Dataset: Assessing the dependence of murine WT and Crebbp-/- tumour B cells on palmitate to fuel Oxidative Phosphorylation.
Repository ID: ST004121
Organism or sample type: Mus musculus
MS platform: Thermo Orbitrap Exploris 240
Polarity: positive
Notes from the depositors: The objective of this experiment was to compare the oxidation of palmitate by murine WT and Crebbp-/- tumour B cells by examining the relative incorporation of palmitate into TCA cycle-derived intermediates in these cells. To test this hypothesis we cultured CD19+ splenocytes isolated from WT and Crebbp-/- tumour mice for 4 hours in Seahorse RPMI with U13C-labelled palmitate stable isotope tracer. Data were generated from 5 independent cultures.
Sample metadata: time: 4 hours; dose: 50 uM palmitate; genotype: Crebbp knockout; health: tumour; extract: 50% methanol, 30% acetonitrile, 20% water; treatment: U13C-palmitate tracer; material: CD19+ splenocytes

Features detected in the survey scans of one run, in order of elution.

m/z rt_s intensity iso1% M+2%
446.169 497 1.7e5 - -
355.115 497 1.4e5 - -
249.108 497 7.8e4 - -
360.181 497 6.6e4 - -
401.195 497 6.6e4 - -
656.253 498 2.8e5 - -
353.109 498 2.6e5 - -
128.071 498 8.9e4 - -
123.055 499 1.8e5 - -
553.119 499 7.9e4 - -
417.143 500 1.1e6 - -
606.249 500 9.3e5 27 -
323.175 500 3.2e5 - -
86.097 500 2.9e5 - -
491.157 500 2.8e5 42 -
311.599 500 2.8e5 - -
270.148 500 1.8e5 - -
433.117 500 1.7e5 - -
212.051 500 1.6e5 - -
487.073 500 1.5e5 - -
329.005 500 1.4e5 - -
240.143 500 1.3e5 - -
243.149 500 1.2e5 - -
315.123 500 1.0e5 - -
531.137 501 6.2e5 25 -
638.194 501 3.2e5 46 -
628.232 501 2.7e5 - -
600.210 501 2.6e5 - -
480.655 501 1.9e5 - -
390.103 501 1.9e5 - -
152.047 501 1.1e5 - -
265.080 501 1.0e5 - -
98.790 501 9.9e4 - -
184.066 502 1.2e6 - -
184.080 502 1.1e6 - -
184.064 502 1.1e6 - -
184.083 502 6.5e5 - -
125.000 502 5.9e5 - -
368.137 502 3.5e5 - -
147.092 502 3.4e5 - -
100.112 502 3.0e5 - -
378.124 502 3.0e5 - -
572.188 502 2.8e5 - -
403.132 502 2.8e5 - -
307.576 502 2.6e5 - -
192.138 502 2.5e5 - -
91.785 502 2.4e5 - -
98.984 502 2.3e5 - -
449.088 502 2.1e5 - -
395.177 502 1.8e5 - -
226.993 502 1.8e5 - -
339.108 502 1.7e5 - -
495.120 502 1.4e5 - -
400.124 502 1.4e5 - -
297.160 502 1.3e5 - -
196.080 502 1.3e5 - -
102.091 502 1.2e5 - -
214.088 502 9.7e4 - -
560.217 502 9.2e4 - -
257.165 502 9.2e4 - -
397.157 503 1.1e6 18 -
184.039 503 6.8e5 - -
297.588 503 5.2e5 33 -
377.151 503 4.0e5 - -
386.113 503 2.5e5 - -
395.144 503 1.7e5 - -
494.665 503 1.5e5 - -
587.751 503 1.5e5 - -
418.147 503 1.2e5 - -
184.107 504 7.1e5 - -
222.029 504 3.7e5 - -
389.113 504 1.4e5 - -
422.185 504 8.2e4 - -
294.580 505 2.6e5 - -
96.064 505 1.6e5 - -
392.135 505 1.6e5 - -
308.591 505 1.5e5 - -
425.045 505 1.5e5 - -
413.119 505 1.4e5 - -
429.103 505 1.3e5 - -
398.169 505 8.1e4 - -
473.139 506 1.0e6 16 -
401.248 506 2.4e5 - -
455.128 506 1.6e5 - -
336.577 506 1.6e5 - -
162.076 506 1.4e5 - -
366.025 506 1.3e5 - -
355.058 506 8.4e4 - -
447.692 506 7.4e4 - -
229.118 506 7.3e4 - -
110.071 506 7.0e4 - -
531.081 506 5.9e4 - -
112.088 506 5.7e4 - -
263.050 507 4.3e5 - -
284.033 507 3.4e5 - -
339.093 507 2.6e5 33 -
341.100 507 1.2e5 - -
684.203 507 1.0e5 - -
146.081 507 7.4e4 - -
213.148 507 7.3e4 - -
350.327 507 6.9e4 - -
604.275 507 6.1e4 - -
186.124 508 6.2e5 - -
138.058 508 4.6e5 - -
184.040 508 3.3e5 - -
116.034 508 2.9e5 - -
89.043 508 2.2e5 - -
90.046 508 2.1e5 - -
176.103 508 1.8e5 - -
391.285 508 1.3e5 - -
118.041 508 1.1e5 - -
196.080 508 9.4e4 - -
133.079 508 8.2e4 - -
358.163 508 8.0e4 - -
168.113 508 7.0e4 - -
269.248 508 6.2e4 - -
279.159 508 6.0e4 - -
361.075 508 1.3e5 - -
74.024 508 1.3e5 - -
587.249 508 1.2e5 - -
345.133 508 1.1e5 - -
551.116 508 9.6e4 - -
310.087 508 8.9e4 - -
220.133 508 8.6e4 - -
336.147 508 7.9e4 - -
132.066 508 7.7e4 - -
142.086 508 6.5e4 - -
117.102 508 6.4e4 - -
87.055 508 6.3e4 - -
182.190 508 6.2e4 - -
88.039 509 5.3e5 - -
215.094 509 3.7e5 11 -
366.211 509 1.2e5 - -
269.211 509 9.1e4 - -
241.180 509 7.9e4 - -
179.012 509 7.6e4 - -
289.052 509 7.0e4 - -
110.060 509 7.0e4 - -
158.081 509 7.0e4 - -
198.112 509 5.6e4 - -
340.028 510 3.5e5 - -
330.073 510 2.4e5 - -
133.061 510 1.2e5 - -
212.114 510 8.4e4 - -
425.188 510 8.0e4 - -
245.150 510 7.3e4 - -
261.160 510 6.7e4 - -
271.227 510 5.6e4 - -
212.105 511 2.0e5 - -
294.134 511 7.4e4 - -
322.602 511 6.2e4 - -
143.082 511 5.5e4 - -
336.140 512 4.8e5 13 -
456.201 512 1.5e5 - -
325.610 512 1.4e5 - -
180.015 512 9.8e4 - -
306.076 512 9.0e4 - -
213.018 512 8.2e4 - -
541.161 512 6.3e4 - -
374.096 512 6.0e4 - -
212.110 512 5.9e4 - -
358.122 513 3.5e5 17 -
245.113 513 3.5e5 15 25
637.136 513 2.1e5 26 -
425.363 513 8.3e4 - -
165.102 513 6.6e4 - -
547.229 513 6.5e4 - -
178.009 514 2.0e5 - -
569.210 514 1.2e5 - -
389.097 514 9.0e4 - -
405.191 514 6.4e4 - -
360.181 514 6.2e4 - -
281.057 514 5.6e4 - -
315.159 515 7.2e5 14 6
156.077 515 6.8e5 9 -
382.201 515 3.1e5 20 -
343.154 515 7.5e4 - -
126.103 516 1.7e5 - -
228.037 516 8.0e4 - -
252.049 516 7.3e4 - -
227.200 516 6.9e4 - -
285.148 516 6.0e4 - -
251.054 517 9.2e4 - -
244.118 517 7.3e4 - -
431.154 518 7.2e4 - -
128.082 519 2.0e5 - -
579.278 519 6.3e4 - -
236.081 519 5.4e4 - -
186.124 520 6.0e5 - -
190.107 520 2.5e5 - -
397.184 520 8.6e4 - -
489.115 521 2.8e5 17 -
207.089 521 1.1e5 - -
421.174 521 7.6e4 - -
194.102 521 5.6e4 - -
512.235 521 5.6e4 - -
250.051 522 1.1e6 - -
656.253 522 3.4e5 25 16
236.073 522 2.9e5 - -
205.082 522 2.0e5 - -
560.079 522 1.1e5 - -
370.052 522 6.5e4 - -
461.139 522 3.1e5 16 -
339.621 522 1.8e5 - -
889.456 522 1.6e5 - -
502.728 522 8.5e4 - -
427.154 522 7.5e4 - -
328.202 522 6.0e4 - -
405.200 523 4.5e5 - -
889.122 523 2.5e5 20 -
343.165 523 1.1e5 - -
252.050 523 8.1e4 - -
257.165 523 7.0e4 - -
231.098 524 3.5e5 13 10
92.071 524 1.5e5 - -
198.124 524 1.1e5 - -
666.842 524 1.0e5 - -
256.059 524 8.7e4 - -
616.288 524 8.3e4 - -
442.186 524 8.3e4 - -
445.667 524 6.5e4 - -
600.284 524 5.7e4 - -
511.733 525 1.3e5 - -
193.095 525 8.9e4 - -
263.146 525 8.7e4 - -
667.594 525 8.4e4 - -
238.107 525 7.3e4 - -
888.787 526 2.1e5 55 -
406.189 526 2.0e5 - -
431.073 526 1.8e5 - -
404.161 526 1.5e5 - -
250.093 526 9.1e4 - -
298.097 526 8.7e4 - -
166.975 526 6.6e4 - -
226.107 526 5.7e4 - -
667.344 527 1.7e5 - -
347.025 527 7.2e4 - -
325.043 528 2.7e5 27 -
610.233 528 1.5e5 38 -
558.113 528 6.6e4 - -
255.065 528 6.4e4 - -
191.066 529 1.1e5 - -
128.954 529 7.4e4 - -
308.197 529 6.2e4 - -
194.085 530 8.9e5 - -
401.140 530 1.5e5 - -
315.059 530 1.4e5 - -
667.093 530 1.3e5 - -
262.103 530 9.5e4 - -
263.013 530 6.4e4 - -
182.085 530 5.5e4 - -
234.108 531 1.1e6 - -
400.148 531 4.7e5 - -
296.064 531 3.8e5 12 -
654.060 531 5.8e4 - -
185.117 531 5.7e4 - -
507.152 531 5.4e4 - -
608.089 532 7.3e5 30 -
610.096 532 5.2e5 38 16
630.071 532 2.3e5 38 -
625.116 532 2.1e5 27 -
627.122 532 1.5e5 31 -
291.069 532 1.5e5 - -
632.078 532 1.5e5 62 26
288.144 532 8.5e4 - -
841.159 532 6.0e4 - -
212.044 533 2.7e5 - -
406.203 533 1.0e5 - -
652.054 533 6.8e4 - -
241.031 534 3.5e5 - -
261.121 534 7.4e4 - -
204.087 534 6.8e4 - -
139.018 535 1.5e5 - -
385.197 535 8.5e4 - -
216.066 535 8.4e4 - -
159.088 535 8.2e4 - -
486.281 535 7.8e4 - -
406.691 535 6.6e4 - -
241.049 536 1.5e5 - -
274.057 536 7.6e4 - -
235.077 536 6.3e4 - -
156.077 537 3.8e5 - -
275.091 537 1.3e5 - -
290.035 537 1.1e5 - -
212.034 537 8.7e4 - -
97.991 537 2.0e5 - -
661.107 537 6.0e4 - -
506.014 537 6.0e4 - -
450.019 538 2.6e5 - -
357.123 538 2.6e5 - -
123.040 538 1.8e5 - -
472.001 538 7.5e4 - -
194.118 539 1.3e6 - -
185.990 539 2.0e5 - -
591.038 539 1.1e5 - -
96.045 539 1.1e5 - -
221.000 540 1.6e5 - -
401.151 540 7.0e4 - -
157.097 540 6.4e4 - -
391.061 540 6.1e4 - -
240.123 540 5.7e4 - -
375.096 541 2.9e5 - -
327.009 541 2.2e5 - -
516.115 541 1.9e5 - -
364.994 541 1.4e5 - -
205.022 541 1.1e5 - -
241.986 541 8.1e4 - -
780.144 541 7.5e4 - -
181.097 541 5.9e4 - -
488.003 542 1.2e5 - -
212.137 542 1.1e5 - -
305.015 542 8.7e4 - -
554.100 542 8.3e4 - -
431.092 543 1.7e5 - -
681.619 543 1.3e5 - -
587.053 543 9.7e4 - -
540.600 543 9.3e4 - -
212.109 543 9.1e4 - -
262.103 543 8.5e4 - -
609.048 543 6.4e4 - -
657.135 543 5.7e4 - -
72.081 543 5.7e4 - -
565.084 544 1.2e6 7 -
212.089 544 5.7e5 - -
706.103 544 5.1e5 12 -
494.134 544 5.0e5 14 -
343.012 544 3.8e5 - -
466.021 544 3.6e5 - -
710.075 544 3.3e5 17 -
220.004 544 3.1e5 - -
635.153 544 2.9e5 16 -
587.066 544 2.6e5 - -
728.086 544 2.0e5 - -
851.094 544 1.8e5 - -
349.055 544 1.8e5 - -
847.122 544 1.7e5 - -
607.040 544 1.5e5 - -
446.034 544 1.4e5 - -
323.175 544 1.1e5 - -
589.030 544 1.0e5 - -
730.048 544 1.0e5 - -
776.172 544 9.8e4 - -
670.628 544 9.7e4 - -
732.058 544 9.5e4 - -
603.031 544 8.3e4 - -
631.093 544 7.4e4 - -
443.038 544 6.9e4 - -
186.078 544 6.7e4 - -
241.216 544 6.3e4 - -
869.103 544 5.9e4 - -
394.353 544 5.6e4 - -
600.118 544 5.4e4 - -
305.027 545 9.9e5 6 -
446.047 545 5.7e5 - -
569.056 545 4.9e5 15 -
325.092 545 2.0e5 - -
564.202 545 1.9e5 - -
462.012 545 1.7e5 - -
320.993 545 1.5e5 - -
98.071 545 1.3e5 - -
468.029 545 1.0e5 - -
611.109 545 9.7e4 - -
646.584 545 9.3e4 - -
490.074 545 8.8e4 - -
752.128 545 6.4e4 - -
342.974 545 6.0e4 - -
108.081 545 6.0e4 - -
181.122 545 5.6e4 - -
201.112 545 5.6e4 - -
194.085 546 1.3e6 - -
136.062 546 3.0e5 - -
216.123 546 6.2e4 - -
151.087 546 5.4e4 - -
559.158 547 9.3e5 20 -
637.136 547 1.2e5 - -
804.080 547 1.1e5 - -
188.092 547 7.3e4 - -
310.087 547 5.8e4 - -
400.244 548 1.0e6 - -
383.218 548 9.6e5 - -
118.086 548 7.2e5 - -
164.008 548 6.2e5 - -
365.207 548 3.9e5 - -
422.979 548 2.0e5 - -
353.207 548 1.7e5 - -
545.987 548 1.3e5 - -
283.967 548 1.0e5 - -
247.094 548 1.0e5 - -
388.197 548 9.4e4 - -
482.405 548 7.5e4 - -
258.153 548 6.7e4 - -
281.150 548 5.5e4 - -
639.125 549 7.7e5 22 -
299.970 549 1.9e5 - -
401.918 549 9.2e4 - -
473.904 549 7.6e4 - -
379.937 550 2.9e5 - -
502.945 550 2.3e5 - -
457.927 550 1.2e5 - -
261.985 550 9.2e4 - -
